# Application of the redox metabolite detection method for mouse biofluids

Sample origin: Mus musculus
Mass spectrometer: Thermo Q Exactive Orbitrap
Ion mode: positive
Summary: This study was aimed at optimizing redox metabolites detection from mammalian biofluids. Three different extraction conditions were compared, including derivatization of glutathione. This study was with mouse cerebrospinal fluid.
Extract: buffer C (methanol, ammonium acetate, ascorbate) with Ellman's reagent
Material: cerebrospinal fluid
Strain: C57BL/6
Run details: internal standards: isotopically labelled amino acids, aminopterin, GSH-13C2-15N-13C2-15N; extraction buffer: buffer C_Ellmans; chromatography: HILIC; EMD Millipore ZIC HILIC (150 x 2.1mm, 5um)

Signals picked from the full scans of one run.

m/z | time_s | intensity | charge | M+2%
478.388 | 331 | 2.2e4 | - | -
631.051 | 331 | 2.0e4 | - | -
165.062 | 333 | 2.6e4 | - | -
226.097 | 333 | 2.4e4 | - | -
254.175 | 333 | 1.9e4 | - | -
852.887 | 334 | 8.7e4 | - | -
273.253 | 334 | 2.8e4 | - | -
279.180 | 334 | 2.7e4 | - | -
99.055 | 334 | 2.4e4 | - | -
546.463 | 336 | 4.5e4 | - | -
823.756 | 336 | 2.9e4 | - | -
496.420 | 336 | 2.8e4 | - | -
262.165 | 336 | 2.8e4 | - | -
166.107 | 336 | 2.8e4 | - | -
445.119 | 336 | 2.6e4 | - | -
616.477 | 336 | 2.5e4 | - | -
125.107 | 336 | 2.5e4 | - | -
305.171 | 336 | 2.3e4 | - | -
118.065 | 336 | 2.2e4 | - | -
75.093 | 336 | 2.2e4 | - | -
203.143 | 336 | 2.1e4 | - | -
657.585 | 337 | 2.8e4 | - | -
410.186 | 337 | 2.6e4 | - | -
143.081 | 337 | 2.4e4 | - | -
166.144 | 337 | 2.3e4 | - | -
658.509 | 337 | 2.2e4 | - | -
849.771 | 337 | 2.1e4 | - | -
86.096 | 339 | 8.8e4 | - | -
185.117 | 339 | 2.2e4 | - | -
230.175 | 339 | 2.2e4 | - | -
140.107 | 339 | 2.1e4 | - | -
236.113 | 339 | 2.1e4 | - | -
425.363 | 339 | 2.0e4 | - | -
931.850 | 340 | 4.0e4 | - | -
159.076 | 340 | 3.6e4 | - | -
654.565 | 340 | 3.0e4 | - | -
853.889 | 340 | 2.9e4 | - | -
223.063 | 340 | 2.4e4 | - | -
91.054 | 340 | 2.1e4 | - | -
193.159 | 340 | 2.0e4 | - | -
838.912 | 341 | 1.2e5 | - | -
684.612 | 341 | 4.5e4 | - | -
281.186 | 341 | 2.4e4 | - | -
830.901 | 341 | 2.2e4 | - | -
157.122 | 341 | 2.1e4 | - | -
180.110 | 341 | 2.0e4 | - | -
332.999 | 343 | 2.5e4 | - | -
169.086 | 343 | 2.4e4 | - | -
194.154 | 343 | 2.1e4 | - | -
229.199 | 343 | 1.8e4 | - | -
628.550 | 344 | 5.7e4 | - | -
533.387 | 344 | 4.1e4 | - | -
186.076 | 344 | 3.2e4 | - | -
422.383 | 344 | 2.7e4 | - | -
360.977 | 344 | 2.5e4 | - | -
417.376 | 344 | 2.4e4 | - | -
820.736 | 344 | 2.2e4 | - | -
573.491 | 346 | 8.2e4 | - | -
858.895 | 346 | 6.4e4 | - | -
159.157 | 346 | 3.4e4 | - | -
405.299 | 346 | 2.6e4 | - | -
144.175 | 346 | 2.5e4 | - | -
288.253 | 346 | 2.0e4 | - | -
490.400 | 346 | 2.0e4 | - | -
76.076 | 347 | 9.6e4 | - | -
431.384 | 347 | 6.2e4 | - | -
752.513 | 347 | 4.4e4 | - | -
169.122 | 347 | 3.6e4 | - | -
456.917 | 347 | 3.4e4 | - | -
337.143 | 347 | 3.1e4 | - | -
452.394 | 347 | 3.1e4 | - | -
527.434 | 347 | 2.8e4 | - | -
322.258 | 347 | 2.7e4 | - | -
115.075 | 347 | 2.5e4 | - | -
123.080 | 347 | 2.3e4 | - | -
539.165 | 347 | 2.1e4 | - | -
682.596 | 347 | 2.1e4 | - | -
305.171 | 347 | 2.1e4 | - | -
859.897 | 350 | 2.9e4 | - | -
226.097 | 350 | 2.7e4 | - | -
417.238 | 350 | 2.6e4 | - | -
212.164 | 350 | 2.4e4 | - | -
447.973 | 352 | 1.2e5 | - | -
129.105 | 352 | 6.5e4 | - | -
239.102 | 352 | 3.4e4 | - | -
173.119 | 352 | 3.2e4 | - | -
171.076 | 352 | 2.3e4 | - | -
818.928 | 352 | 2.2e4 | - | -
166.144 | 353 | 2.8e4 | - | -
188.129 | 353 | 2.7e4 | - | -
180.159 | 353 | 2.2e4 | - | -
346.310 | 353 | 2.0e4 | - | -
464.144 | 353 | 1.9e4 | - | -
183.101 | 355 | 3.4e4 | - | -
118.068 | 356 | 3.0e4 | - | -
280.162 | 356 | 2.4e4 | - | -
344.227 | 356 | 1.9e4 | - | -
172.141 | 358 | 3.1e4 | - | -
231.097 | 358 | 2.8e4 | - | -
376.305 | 358 | 2.6e4 | - | -
444.308 | 358 | 2.0e4 | - | -
307.043 | 359 | 4.7e4 | - | -
213.196 | 359 | 3.5e4 | - | -
91.054 | 359 | 2.6e4 | - | -
144.175 | 359 | 2.4e4 | - | -
685.202 | 359 | 2.3e4 | - | -
247.226 | 359 | 2.2e4 | - | -
314.146 | 361 | 4.6e4 | - | -
127.073 | 361 | 4.2e4 | - | -
600.468 | 361 | 2.7e4 | - | -
654.566 | 361 | 2.3e4 | - | -
319.284 | 362 | 3.7e4 | - | -
138.043 | 362 | 3.6e4 | - | -
122.060 | 362 | 2.9e4 | - | -
189.123 | 362 | 2.7e4 | - | -
189.148 | 362 | 2.5e4 | - | -
125.107 | 362 | 2.4e4 | - | -
277.237 | 362 | 2.4e4 | - | -
839.913 | 364 | 4.5e4 | - | -
280.104 | 364 | 3.2e4 | - | -
107.070 | 364 | 2.7e4 | - | -
252.123 | 364 | 2.5e4 | - | -
217.107 | 364 | 2.2e4 | - | -
116.071 | 364 | 2.1e4 | - | -
193.053 | 365 | 1.2e5 | - | -
138.116 | 365 | 8.8e4 | - | -
175.071 | 365 | 2.1e4 | - | -
153.127 | 367 | 2.4e4 | - | -
410.073 | 368 | 3.8e4 | - | -
133.072 | 370 | 4.7e4 | - | -
820.737 | 370 | 2.1e4 | - | -
279.046 | 371 | 3.7e4 | - | -
736.943 | 371 | 3.6e4 | - | -
166.071 | 371 | 3.5e4 | - | -
197.165 | 371 | 3.1e4 | - | -
135.080 | 371 | 3.0e4 | - | -
233.046 | 371 | 2.7e4 | - | -
74.060 | 371 | 2.6e4 | - | -
256.175 | 371 | 2.5e4 | - | -
111.055 | 371 | 2.2e4 | - | -
155.054 | 373 | 9.6e4 | - | -
632.970 | 373 | 4.4e4 | - | -
785.960 | 373 | 3.4e4 | - | -
193.122 | 373 | 3.3e4 | - | -
158.012 | 373 | 3.1e4 | - | -
186.185 | 373 | 3.1e4 | - | -
759.220 | 373 | 2.9e4 | - | -
206.077 | 373 | 2.7e4 | - | -
293.195 | 373 | 2.1e4 | - | -
142.035 | 374 | 4.4e4 | - | -
129.139 | 374 | 3.8e4 | - | -
183.061 | 374 | 3.4e4 | - | -
405.299 | 374 | 2.9e4 | - | -
250.051 | 374 | 2.8e4 | - | -
828.921 | 376 | 3.3e4 | - | -
134.118 | 376 | 3.1e4 | - | -
317.149 | 376 | 3.0e4 | - | -
493.350 | 376 | 2.8e4 | - | -
270.217 | 376 | 2.6e4 | - | -
220.182 | 376 | 2.4e4 | - | -
784.958 | 377 | 1.3e5 | - | -
241.079 | 377 | 7.8e4 | - | -
140.002 | 377 | 5.6e4 | - | -
124.024 | 377 | 3.8e4 | - | -
160.181 | 377 | 3.1e4 | - | -
404.235 | 377 | 3.1e4 | - | -
378.357 | 377 | 3.0e4 | - | -
392.012 | 377 | 2.6e4 | - | -
428.083 | 377 | 2.5e4 | - | -
426.209 | 377 | 2.3e4 | - | -
227.200 | 377 | 2.1e4 | - | -
754.984 | 379 | 1.2e5 | - | -
240.096 | 379 | 1.1e5 | - | -
528.998 | 379 | 1.0e5 | - | -
416.000 | 379 | 9.0e4 | - | -
413.141 | 379 | 7.3e4 | - | -
412.063 | 379 | 6.8e4 | - | -
144.065 | 379 | 6.8e4 | - | -
492.961 | 379 | 6.3e4 | - | -
351.027 | 379 | 5.5e4 | - | -
430.001 | 379 | 4.7e4 | - | -
414.983 | 379 | 3.6e4 | - | -
118.068 | 379 | 3.0e4 | - | -
300.201 | 379 | 2.3e4 | - | -
473.102 | 379 | 2.2e4 | - | -
257.076 | 380 | 4.8e4 | - | -
155.075 | 380 | 4.4e4 | - | -
154.086 | 380 | 3.3e4 | - | -
174.076 | 380 | 3.2e4 | - | -
354.038 | 382 | 1.3e5 | - | -
104.053 | 382 | 1.1e5 | - | -
164.092 | 382 | 1.1e5 | - | -
230.066 | 382 | 1.0e5 | - | -
140.044 | 382 | 8.6e4 | - | -
229.081 | 382 | 7.5e4 | - | -
559.997 | 382 | 7.0e4 | - | -
201.087 | 382 | 4.8e4 | - | -
202.071 | 382 | 4.6e4 | - | -
157.071 | 382 | 4.1e4 | - | -
84.044 | 382 | 3.8e4 | - | -
107.065 | 382 | 3.1e4 | - | -
236.113 | 382 | 2.9e4 | - | -
127.050 | 382 | 2.9e4 | - | -
184.108 | 382 | 2.9e4 | - | -
118.065 | 382 | 2.9e4 | - | -
877.802 | 382 | 2.3e4 | - | -
123.080 | 382 | 2.1e4 | - | -
211.069 | 383 | 1.3e5 | - | -
194.048 | 383 | 1.1e5 | - | -
234.144 | 383 | 5.6e4 | - | -
116.107 | 383 | 3.4e4 | - | -
143.081 | 383 | 2.4e4 | - | -
181.122 | 383 | 1.9e4 | - | -
176.037 | 385 | 6.3e4 | - | -
171.076 | 385 | 4.6e4 | - | -
334.338 | 385 | 2.7e4 | - | -
185.117 | 385 | 2.5e4 | - | -
180.110 | 385 | 2.2e4 | - | -
154.050 | 386 | 4.6e4 | - | -
464.144 | 386 | 3.0e4 | - | -
284.331 | 386 | 2.6e4 | - | -
74.060 | 386 | 2.1e4 | - | -
131.085 | 386 | 1.9e4 | - | -
566.941 | 388 | 9.0e4 | - | -
318.950 | 388 | 7.4e4 | - | -
186.944 | 388 | 2.9e4 | - | -
189.123 | 388 | 2.9e4 | - | -
329.159 | 388 | 2.6e4 | - | -
332.005 | 388 | 2.4e4 | - | -
126.066 | 388 | 2.4e4 | - | -
489.360 | 389 | 2.8e4 | - | -
878.812 | 389 | 2.7e4 | - | -
384.978 | 391 | 8.2e4 | - | -
122.096 | 391 | 2.6e4 | - | -
191.128 | 391 | 2.6e4 | - | -
550.216 | 391 | 2.4e4 | - | -
278.268 | 391 | 2.4e4 | - | -
127.112 | 391 | 2.3e4 | - | -
372.318 | 391 | 2.2e4 | - | -
121.966 | 391 | 2.0e4 | - | -
612.999 | 392 | 7.4e4 | - | -
155.154 | 392 | 5.3e4 | - | -
566.034 | 392 | 3.6e4 | - | -
169.170 | 392 | 3.6e4 | - | -
542.959 | 392 | 3.4e4 | - | -
172.141 | 392 | 3.2e4 | - | -
452.394 | 392 | 3.0e4 | - | -
240.180 | 392 | 3.0e4 | - | -
166.144 | 392 | 2.9e4 | - | -
449.293 | 392 | 2.8e4 | - | -
279.180 | 392 | 2.3e4 | - | -
134.117 | 392 | 2.1e4 | - | -
759.220 | 392 | 2.0e4 | - | -
138.055 | 394 | 1.2e5 | - | -
487.178 | 394 | 9.6e4 | - | -
222.097 | 394 | 6.5e4 | - | -
477.397 | 394 | 3.7e4 | - | -
360.977 | 394 | 3.6e4 | - | -
159.157 | 394 | 3.4e4 | - | -
337.030 | 394 | 2.9e4 | - | -
822.752 | 394 | 2.9e4 | - | -
223.063 | 394 | 2.9e4 | - | -
256.175 | 394 | 2.7e4 | - | -
448.349 | 394 | 2.6e4 | - | -
442.037 | 394 | 2.6e4 | - | -
931.849 | 394 | 2.4e4 | - | -
344.228 | 394 | 2.3e4 | - | -
354.124 | 394 | 2.2e4 | - | -
525.037 | 394 | 2.0e4 | - | -
226.097 | 394 | 2.0e4 | - | -
121.040 | 395 | 5.6e4 | - | -
186.076 | 395 | 4.4e4 | - | -
355.116 | 395 | 3.0e4 | - | -
176.092 | 395 | 2.9e4 | - | -
632.968 | 395 | 2.6e4 | - | -
220.182 | 395 | 2.5e4 | - | -
436.303 | 395 | 2.5e4 | - | -
439.381 | 395 | 2.5e4 | - | -
242.284 | 395 | 2.5e4 | - | -
319.284 | 395 | 2.3e4 | - | -
336.016 | 395 | 2.3e4 | - | -
266.074 | 397 | 1.2e5 | - | -
138.091 | 397 | 3.1e4 | - | -
654.951 | 397 | 3.1e4 | - | -
314.146 | 397 | 2.8e4 | - | -
473.102 | 397 | 2.8e4 | - | -
376.305 | 397 | 2.4e4 | - | -
153.127 | 397 | 2.4e4 | - | -
123.080 | 397 | 2.4e4 | - | -
278.247 | 397 | 2.1e4 | - | -
222.112 | 397 | 2.0e4 | - | -
451.007 | 398 | 8.8e4 | - | -
658.508 | 398 | 2.7e4 | - | -
185.153 | 398 | 2.3e4 | - | -
158.117 | 400 | 2.8e4 | - | -
214.191 | 401 | 3.7e4 | - | -
87.092 | 401 | 2.2e4 | - | -
224.113 | 403 | 1.2e5 | - | -
408.272 | 403 | 7.2e4 | - | -
214.253 | 403 | 3.5e4 | - | -
270.315 | 403 | 3.4e4 | - | -
196.126 | 403 | 2.9e4 | - | -
273.253 | 403 | 2.5e4 | - | -
168.138 | 403 | 2.5e4 | - | -
284.331 | 403 | 2.4e4 | - | -
496.420 | 403 | 2.4e4 | - | -
193.122 | 403 | 2.3e4 | - | -
288.253 | 403 | 2.1e4 | - | -
367.143 | 404 | 6.3e4 | - | -
417.039 | 404 | 5.6e4 | - | -
188.129 | 404 | 2.7e4 | - | -
600.467 | 404 | 2.6e4 | - | -
193.002 | 404 | 2.4e4 | - | -
445.119 | 404 | 2.1e4 | - | -
227.086 | 406 | 7.4e4 | - | -
246.094 | 406 | 5.6e4 | - | -
136.039 | 406 | 3.6e4 | - | -
294.263 | 406 | 3.3e4 | - | -
850.782 | 406 | 2.8e4 | - | -
99.055 | 406 | 2.2e4 | - | -
206.102 | 406 | 1.9e4 | - | -
157.061 | 407 | 7.3e4 | - | -
225.196 | 407 | 3.5e4 | - | -
205.118 | 407 | 3.2e4 | - | -
378.996 | 407 | 3.1e4 | - | -
405.299 | 407 | 2.7e4 | - | -
79.021 | 407 | 2.4e4 | - | -
200.201 | 407 | 2.1e4 | - | -
878.812 | 407 | 2.1e4 | - | -
180.102 | 407 | 1.9e4 | - | -
200.016 | 407 | 1.8e4 | - | -
282.119 | 409 | 1.3e5 | - | -
492.404 | 409 | 1.2e5 | - | -
445.978 | 409 | 1.1e5 | - | -
358.980 | 409 | 7.0e4 | - | -
173.165 | 409 | 6.5e4 | - | -
267.058 | 409 | 4.8e4 | - | -
684.611 | 409 | 3.8e4 | - | -
836.913 | 409 | 3.6e4 | - | -
275.258 | 409 | 3.4e4 | - | -
434.935 | 409 | 3.1e4 | - | -
452.394 | 409 | 3.0e4 | - | -
333.299 | 409 | 3.0e4 | - | -
370.431 | 409 | 2.8e4 | - | -
125.096 | 409 | 2.7e4 | - | -
425.364 | 409 | 2.3e4 | - | -
149.013 | 409 | 2.0e4 | - | -
814.932 | 410 | 4.1e4 | - | -
205.137 | 410 | 3.3e4 | - | -
305.303 | 410 | 3.3e4 | - | -
252.123 | 410 | 3.1e4 | - | -
183.149 | 410 | 2.9e4 | - | -
103.955 | 410 | 2.6e4 | - | -
569.993 | 410 | 2.5e4 | - | -
150.128 | 410 | 2.3e4 | - | -
377.326 | 410 | 2.2e4 | - | -
193.159 | 410 | 2.2e4 | - | -
444.404 | 410 | 2.1e4 | - | -
247.226 | 412 | 3.0e4 | - | -
354.123 | 412 | 2.5e4 | - | -
279.180 | 412 | 2.5e4 | - | -
217.107 | 412 | 2.3e4 | - | -
319.284 | 412 | 2.2e4 | - | -
120.089 | 412 | 2.0e4 | - | -
238.180 | 413 | 2.8e4 | - | -
199.071 | 413 | 2.0e4 | - | -
244.079 | 415 | 8.5e4 | - | -
521.381 | 415 | 4.5e4 | - | -
154.086 | 415 | 3.0e4 | - | -
173.118 | 415 | 2.9e4 | - | -
116.107 | 415 | 2.5e4 | - | -
217.082 | 416 | 8.5e4 | - | -
207.062 | 416 | 5.8e4 | - | -
148.097 | 416 | 4.4e4 | - | -
185.092 | 416 | 3.4e4 | - | -
478.388 | 416 | 2.4e4 | - | -
166.134 | 416 | 2.2e4 | - | -
229.043 | 416 | 2.2e4 | - | -
930.845 | 418 | 2.9e4 | - | -
270.315 | 418 | 2.6e4 | - | -
465.376 | 419 | 7.2e4 | - | -
175.071 | 419 | 4.3e4 | - | -
160.097 | 419 | 3.2e4 | - | -
143.040 | 419 | 2.9e4 | - | -
341.396 | 419 | 2.7e4 | - | -
277.237 | 419 | 2.4e4 | - | -
174.112 | 419 | 2.1e4 | - | -
257.074 | 421 | 9.8e4 | - | -
293.134 | 421 | 4.2e4 | - | -
155.010 | 421 | 2.8e4 | - | -
654.565 | 421 | 2.7e4 | - | -
273.048 | 421 | 2.5e4 | - | -
686.200 | 421 | 2.4e4 | - | -
122.096 | 421 | 2.3e4 | - | -
344.227 | 421 | 2.1e4 | - | -
243.170 | 422 | 9.6e4 | - | -
130.086 | 422 | 7.0e4 | - | -
203.139 | 422 | 6.0e4 | - | -
129.102 | 422 | 5.6e4 | - | -
170.165 | 422 | 5.3e4 | - | -
